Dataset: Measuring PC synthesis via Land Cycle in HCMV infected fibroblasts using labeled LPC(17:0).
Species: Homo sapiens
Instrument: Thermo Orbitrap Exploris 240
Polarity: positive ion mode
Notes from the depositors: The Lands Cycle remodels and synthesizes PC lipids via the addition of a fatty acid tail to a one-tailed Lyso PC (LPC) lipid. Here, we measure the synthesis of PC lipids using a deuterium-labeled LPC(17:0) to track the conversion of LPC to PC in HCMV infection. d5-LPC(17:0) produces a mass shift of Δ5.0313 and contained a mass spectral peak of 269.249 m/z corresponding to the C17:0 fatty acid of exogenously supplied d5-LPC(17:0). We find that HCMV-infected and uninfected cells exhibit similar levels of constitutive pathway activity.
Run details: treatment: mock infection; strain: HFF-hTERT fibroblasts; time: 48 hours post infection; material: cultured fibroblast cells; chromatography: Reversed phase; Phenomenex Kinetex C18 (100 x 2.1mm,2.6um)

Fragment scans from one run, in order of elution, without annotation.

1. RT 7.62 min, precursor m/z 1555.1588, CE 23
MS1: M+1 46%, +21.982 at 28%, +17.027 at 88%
big peaks (>25%): 184.0732 / 786.6000 / 787.6035
mid-size peaks (5-25%): 808.5817 / 810.5917 / 809.5845 / 812.5172 / 185.0768
small peaks (<5%): 811.6004 / 782.5677

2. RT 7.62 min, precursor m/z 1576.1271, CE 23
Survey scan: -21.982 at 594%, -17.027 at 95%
big peaks (>25%): 808.5818 / 184.0732 / 749.5087
mid-size peaks (5-25%): 809.5848 / 786.5989 / 625.5161 / 787.6030 / 788.6047 / 832.5818 / 782.5659

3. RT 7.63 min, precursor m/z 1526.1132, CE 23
big peaks (>25%): 782.5668 / 184.0733 / 723.4933
mid-size peaks (5-25%): 808.5807 / 787.6039 / 790.5297 / 599.5015 / 766.5378 / 786.6007 / 783.5720 / 758.5673 / 788.5167
small peaks (<5%): 791.5379

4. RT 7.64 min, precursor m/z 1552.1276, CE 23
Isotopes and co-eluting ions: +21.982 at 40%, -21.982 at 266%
big peaks (>25%): 808.5818 / 184.0733 / 749.5087
mid-size peaks (5-25%): 783.5696 / 782.5679 / 809.5853 / 760.5844 / 784.5800 / 625.5159 / 786.6004 / 790.5342
small peaks (<5%): 724.4964 / 723.4922

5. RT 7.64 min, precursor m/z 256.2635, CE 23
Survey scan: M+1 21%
big peaks (>25%): 256.2633
small peaks (<5%): 256.1849

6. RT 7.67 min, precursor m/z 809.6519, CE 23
big peaks (>25%): 184.0732 / 750.5124 / 626.5195
mid-size peaks (5-25%): 146.9817 / 86.0964
small peaks (<5%): 625.5173 / 749.5101 / 604.5378

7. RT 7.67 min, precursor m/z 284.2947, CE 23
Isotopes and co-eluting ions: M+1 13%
big peaks (>25%): 284.2947

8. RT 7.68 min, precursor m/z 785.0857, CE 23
big peaks (>25%): 184.0732

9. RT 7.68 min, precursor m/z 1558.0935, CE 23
big peaks (>25%): 790.5350 / 184.0733 / 808.5828 / 627.5349
mid-size peaks (5-25%): 747.4926 / 749.5086 / 782.5684 / 649.5144 / 786.5995 / 809.5854 / 813.5198 / 791.5394 / 787.5998 / 812.5218 / 164.0085 / 814.5329 / 766.5368 / 788.6078

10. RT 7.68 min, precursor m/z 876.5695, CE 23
big peaks (>25%): 808.5818 / 749.5085
mid-size peaks (5-25%): 625.5159
small peaks (<5%): 809.5864

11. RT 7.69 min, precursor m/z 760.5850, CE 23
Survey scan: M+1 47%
big peaks (>25%): 184.0732
mid-size peaks (5-25%): 760.5848

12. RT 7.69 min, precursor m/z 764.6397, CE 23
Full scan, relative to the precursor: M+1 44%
big peaks (>25%): 764.6391
small peaks (<5%): 500.3943 / 184.0733 / 387.2892 / 185.0770 / 186.0776 / 102.1277 / 482.3834 / 579.5281 / 378.2773

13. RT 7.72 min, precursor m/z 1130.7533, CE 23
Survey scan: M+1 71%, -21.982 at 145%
big peaks (>25%): 1130.7538
small peaks (<5%): 968.7057

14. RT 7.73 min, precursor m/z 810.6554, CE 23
big peaks (>25%): 184.0732

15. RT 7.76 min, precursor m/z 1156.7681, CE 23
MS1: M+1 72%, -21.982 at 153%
big peaks (>25%): 1156.7684

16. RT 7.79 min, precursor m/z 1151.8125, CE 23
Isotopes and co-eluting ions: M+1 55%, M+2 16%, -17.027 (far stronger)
big peaks (>25%): 184.0735 / 809.5880 / 536.4699 / 1119.3363 / 468.1706 / 1052.3041
mid-size peaks (5-25%): 657.7930 / 451.6997

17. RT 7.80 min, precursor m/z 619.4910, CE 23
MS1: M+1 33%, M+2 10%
big peaks (>25%): 619.4899

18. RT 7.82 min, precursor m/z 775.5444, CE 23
big peaks (>25%): 184.0732
mid-size peaks (5-25%): 185.0768

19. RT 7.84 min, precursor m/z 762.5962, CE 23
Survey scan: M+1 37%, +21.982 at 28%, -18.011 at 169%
big peaks (>25%): 184.0732
mid-size peaks (5-25%): 185.0768

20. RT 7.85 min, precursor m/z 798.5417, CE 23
big peaks (>25%): 184.0731 / 755.4980 / 798.5318
mid-size peaks (5-25%): 657.5179 / 164.0082 / 185.0768

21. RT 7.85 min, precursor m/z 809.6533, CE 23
big peaks (>25%): 184.0732
mid-size peaks (5-25%): 750.5042 / 626.5192 / 146.9817

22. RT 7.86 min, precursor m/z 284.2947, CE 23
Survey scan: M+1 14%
big peaks (>25%): 284.2946

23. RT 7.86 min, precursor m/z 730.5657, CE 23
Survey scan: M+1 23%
big peaks (>25%): 184.0732 / 340.2928 / 339.2894 / 341.2956
mid-size peaks (5-25%): 589.5551 / 391.2802 / 392.2832 / 390.2765

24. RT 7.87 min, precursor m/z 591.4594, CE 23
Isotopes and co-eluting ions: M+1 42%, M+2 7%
big peaks (>25%): 591.4587

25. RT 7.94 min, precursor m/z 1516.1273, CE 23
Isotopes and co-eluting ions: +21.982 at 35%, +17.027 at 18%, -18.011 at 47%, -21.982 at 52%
big peaks (>25%): 629.5497 / 605.5498 / 769.5537 / 768.5496
mid-size peaks (5-25%): 770.5560 / 164.0083 / 184.0733 / 606.5526 / 630.5530 / 341.3048 / 726.5120

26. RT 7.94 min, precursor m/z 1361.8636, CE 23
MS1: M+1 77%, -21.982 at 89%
big peaks (>25%): 1361.8636

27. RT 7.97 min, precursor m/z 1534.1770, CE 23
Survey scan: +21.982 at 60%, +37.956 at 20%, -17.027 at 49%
big peaks (>25%): 184.0733 / 788.6158
mid-size peaks (5-25%): 789.6174 / 746.6047
small peaks (<5%): 768.5529 / 790.5358 / 810.5996

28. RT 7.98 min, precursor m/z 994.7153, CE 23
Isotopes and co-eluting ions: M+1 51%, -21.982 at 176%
big peaks (>25%): 994.7157

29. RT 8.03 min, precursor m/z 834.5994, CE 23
big peaks (>25%): 775.5817 / 834.5930 / 651.5314 / 775.5159 / 651.5899
mid-size peaks (5-25%): 774.5774 / 184.0733 / 747.4915 / 650.5848 / 146.9816 / 629.5502

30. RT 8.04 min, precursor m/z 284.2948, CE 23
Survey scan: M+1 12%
big peaks (>25%): 284.2946

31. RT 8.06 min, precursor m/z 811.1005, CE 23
big peaks (>25%): 184.0732 / 751.5236
mid-size peaks (5-25%): 627.5317 / 752.5275 / 146.9817 / 628.5350 / 86.0964 / 605.5494

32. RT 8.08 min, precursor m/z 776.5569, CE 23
big peaks (>25%): 184.0732 / 776.5480 / 733.5135
mid-size peaks (5-25%): 164.0082 / 635.5358
small peaks (<5%): 613.5544 / 185.0768

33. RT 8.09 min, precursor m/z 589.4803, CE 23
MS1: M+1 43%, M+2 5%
big peaks (>25%): 589.4797
small peaks (<5%): 589.5630

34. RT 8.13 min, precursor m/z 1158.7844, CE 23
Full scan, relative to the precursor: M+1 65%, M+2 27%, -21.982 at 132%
big peaks (>25%): 1158.7838

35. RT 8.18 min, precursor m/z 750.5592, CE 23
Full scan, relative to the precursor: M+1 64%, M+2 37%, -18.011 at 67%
big peaks (>25%): 88.1120
mid-size peaks (5-25%): 663.4531 / 607.3909

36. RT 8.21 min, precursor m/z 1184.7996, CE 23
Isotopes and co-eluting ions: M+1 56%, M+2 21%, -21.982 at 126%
big peaks (>25%): 1184.7968
small peaks (<5%): 1022.7443

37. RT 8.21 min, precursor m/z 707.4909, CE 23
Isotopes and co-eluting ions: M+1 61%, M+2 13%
big peaks (>25%): 184.0733
mid-size peaks (5-25%): 663.4495 / 185.0770 / 607.3912 / 566.5593

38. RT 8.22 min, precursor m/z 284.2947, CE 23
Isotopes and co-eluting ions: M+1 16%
big peaks (>25%): 284.2946

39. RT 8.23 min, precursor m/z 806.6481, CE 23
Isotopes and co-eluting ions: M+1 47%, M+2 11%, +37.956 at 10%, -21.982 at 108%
big peaks (>25%): 806.6473
small peaks (<5%): 184.0733 / 719.4607

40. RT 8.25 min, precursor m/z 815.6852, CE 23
big peaks (>25%): 184.0732
mid-size peaks (5-25%): 185.0768

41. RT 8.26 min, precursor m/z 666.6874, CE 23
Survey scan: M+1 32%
big peaks (>25%): 565.5668 / 610.4008 / 554.3388 / 553.3343 / 609.3968
mid-size peaks (5-25%): 102.1276 / 327.3371 / 299.3051 / 498.2739 / 281.2956 / 496.2684 / 309.3259 / 311.2953
small peaks (<5%): 497.2733 / 552.3342 / 102.1241 / 498.8315 / 73.8942

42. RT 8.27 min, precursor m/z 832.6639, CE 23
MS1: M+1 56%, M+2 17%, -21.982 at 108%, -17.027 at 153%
big peaks (>25%): 832.6627
small peaks (<5%): 355.0701

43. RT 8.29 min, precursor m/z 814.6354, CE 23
big peaks (>25%): 184.0732
mid-size peaks (5-25%): 185.0769

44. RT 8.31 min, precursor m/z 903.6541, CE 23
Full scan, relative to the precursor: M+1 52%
big peaks (>25%): 835.6660 / 776.5923
mid-size peaks (5-25%): 836.6733 / 652.5999

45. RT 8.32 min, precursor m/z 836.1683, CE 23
big peaks (>25%): 776.5925 / 777.5967 / 652.5997
mid-size peaks (5-25%): 653.6036

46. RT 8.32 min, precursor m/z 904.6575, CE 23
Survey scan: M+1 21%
big peaks (>25%): 836.6716 / 777.5971
mid-size peaks (5-25%): 776.5920 / 835.6672 / 653.6047

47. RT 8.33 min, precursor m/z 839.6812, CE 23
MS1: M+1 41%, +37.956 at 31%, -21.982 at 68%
big peaks (>25%): 184.0731 / 821.6702
mid-size peaks (5-25%): 839.6752 / 780.6086
small peaks (<5%): 822.6736

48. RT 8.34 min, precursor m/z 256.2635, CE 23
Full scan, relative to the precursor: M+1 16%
big peaks (>25%): 256.2632
small peaks (<5%): 256.1866

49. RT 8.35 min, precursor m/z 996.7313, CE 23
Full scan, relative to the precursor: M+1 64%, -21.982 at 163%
big peaks (>25%): 996.7318

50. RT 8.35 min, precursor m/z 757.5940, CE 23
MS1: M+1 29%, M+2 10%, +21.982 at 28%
big peaks (>25%): 184.0733 / 394.3397 / 299.0617 / 393.3356 / 429.0885 / 368.3239 / 366.3086 / 503.1069 / 367.3203 / 365.3047 / 415.0367 / 355.0697 / 359.0288 / 281.0507
mid-size peaks (5-25%): 239.0945 / 364.2603 / 221.0845 / 616.5728

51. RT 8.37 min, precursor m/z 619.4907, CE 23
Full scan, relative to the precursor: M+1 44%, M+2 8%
big peaks (>25%): 619.4900

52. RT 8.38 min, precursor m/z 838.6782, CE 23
big peaks (>25%): 184.0733 / 779.6049 / 838.6847 / 820.6733
mid-size peaks (5-25%): 778.5999 / 655.6133 / 821.6713 / 653.5446 / 207.9980 / 654.6082
small peaks (<5%): 653.6053

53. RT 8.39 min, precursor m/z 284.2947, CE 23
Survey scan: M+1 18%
big peaks (>25%): 284.2947

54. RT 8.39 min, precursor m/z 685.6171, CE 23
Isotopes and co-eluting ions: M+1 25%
big peaks (>25%): 430.0892 / 429.0882 / 431.0867 / 355.0700 / 359.0284 / 356.0708 / 360.0293
mid-size peaks (5-25%): 88.1121 / 239.0952 / 341.0178 / 225.0430 / 357.0698 / 361.0274 / 221.0842 / 299.0623 / 73.0468 / 300.0627 / 342.0177

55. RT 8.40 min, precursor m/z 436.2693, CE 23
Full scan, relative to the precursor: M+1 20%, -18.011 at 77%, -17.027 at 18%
big peaks (>25%): 80.9105 / 120.1202 / 333.7498 / 102.0926 / 125.0727 / 407.8511 / 362.7855 / 67.0649 / 136.9554

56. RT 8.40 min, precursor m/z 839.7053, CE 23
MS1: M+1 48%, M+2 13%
big peaks (>25%): 184.0732
mid-size peaks (5-25%): 821.6713

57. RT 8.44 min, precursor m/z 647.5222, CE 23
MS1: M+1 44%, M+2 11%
big peaks (>25%): 647.5212

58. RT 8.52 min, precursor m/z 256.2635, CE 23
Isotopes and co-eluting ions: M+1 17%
big peaks (>25%): 256.2632

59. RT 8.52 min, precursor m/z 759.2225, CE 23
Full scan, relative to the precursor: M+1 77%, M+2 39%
big peaks (>25%): 184.0733 / 299.0617
mid-size peaks (5-25%): 504.1077 / 430.0893 / 300.0621 / 429.0885 / 416.0370 / 355.0697 / 281.0510 / 359.0285 / 415.0368 / 503.1080 / 356.0709 / 360.0290 / 239.0951 / 221.0843 / 341.0176 / 282.0516

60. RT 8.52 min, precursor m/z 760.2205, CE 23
big peaks (>25%): 184.0732
mid-size peaks (5-25%): 299.0617 / 505.1055
